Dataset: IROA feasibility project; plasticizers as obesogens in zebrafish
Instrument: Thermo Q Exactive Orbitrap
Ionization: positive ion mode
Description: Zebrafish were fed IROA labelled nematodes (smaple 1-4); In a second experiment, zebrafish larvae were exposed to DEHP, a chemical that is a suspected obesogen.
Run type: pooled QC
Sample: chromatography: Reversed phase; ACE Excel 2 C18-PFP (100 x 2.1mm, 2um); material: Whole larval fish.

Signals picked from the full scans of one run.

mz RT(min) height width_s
512.336 10.98 3.5e5 2
243.158 10.99 2.9e5 3
202.216 11.00 3.3e5 2
231.158 11.01 6.1e5 2
213.148 11.01 3.1e5 3
176.083 11.01 2.0e5 2
375.199 11.02 5.3e5 2
392.226 11.02 2.5e5 2
397.183 11.02 1.9e5 2
207.078 11.02 1.4e5 2
357.190 11.02 1.4e5 2
229.143 11.02 1.3e5 2
416.316 11.02 3.0e5 2
327.141 11.02 2.2e5 3
181.057 11.02 8.2e5 2
181.086 11.02 7.7e5 2
241.107 11.02 7.5e5 2
201.570 11.02 2.1e5 2
448.304 11.05 3.0e5 2
314.232 11.05 2.8e5 2
261.109 11.06 3.4e5 3
239.127 11.06 1.4e5 3
155.106 11.07 3.9e5 3
109.101 11.07 2.5e5 3
151.075 11.07 2.3e5 2
173.117 11.07 1.6e5 2
353.228 11.09 3.8e5 2
205.614 11.09 3.3e5 2
313.236 11.09 3.2e5 2
295.227 11.09 2.5e5 2
385.183 11.09 1.4e5 3
327.141 11.09 3.8e5 3
226.128 11.09 1.7e5 2
265.142 11.10 7.0e5 4
225.147 11.10 5.1e5 2
427.264 11.10 4.0e5 4
185.153 11.10 2.4e5 2
182.083 11.10 2.1e5 2
260.185 11.10 1.5e5 2
192.138 11.11 1.8e5 2
405.285 11.11 1.7e5 4
229.143 11.11 7.0e5 3
392.226 11.11 4.7e5 4
195.174 11.11 3.1e5 2
397.183 11.11 2.6e5 4
187.096 11.11 2.2e5 3
227.591 11.11 1.9e5 4
207.078 11.11 1.9e5 4
177.164 11.11 1.7e5 2
235.166 11.12 2.0e5 2
249.148 11.14 1.6e5 2
375.199 11.15 7.7e5 5
267.159 11.15 3.7e5 2
289.140 11.15 1.3e5 2
139.111 11.15 5.3e5 3
255.158 11.15 2.0e5 4
157.122 11.16 8.7e5 3
311.146 11.16 2.0e5 2
181.041 11.16 2.3e5 3
223.063 11.17 5.7e5 3
373.273 11.18 1.7e5 2
196.096 11.19 9.7e5 2
134.045 11.19 7.0e5 2
172.169 11.19 3.3e5 2
318.130 11.19 2.6e5 2
89.507 11.19 1.4e5 11
79.018 11.20 3.2e5 6
289.163 11.23 2.2e5 2
129.091 11.23 1.7e5 3
155.106 11.24 1.6e5 5
314.232 11.24 9.7e5 2
271.189 11.26 9.3e5 2
311.182 11.26 5.4e5 2
217.144 11.26 2.9e5 3
184.590 11.26 2.2e5 2
205.104 11.27 1.6e5 2
215.163 11.28 3.3e5 3
197.153 11.28 1.7e5 3
317.196 11.28 1.6e5 3
122.547 11.28 1.1e6 40
237.147 11.28 4.5e5 3
255.158 11.29 6.0e5 3
277.141 11.29 2.4e5 2
272.184 11.29 1.4e5 2
134.045 11.30 5.9e5 2
257.174 11.31 2.9e5 2
375.199 11.31 3.7e5 2
392.226 11.31 2.0e5 2
82.022 11.31 1.4e5 14
306.190 11.32 5.7e5 2
311.145 11.32 5.4e5 2
229.143 11.32 5.0e5 2
101.060 11.32 4.2e5 2
265.151 11.32 2.9e5 2
166.097 11.32 2.0e5 83
184.572 11.32 1.6e5 2
432.309 11.33 9.4e5 2
414.298 11.33 5.5e5 2
450.323 11.33 4.6e5 2
171.138 11.33 2.3e5 2
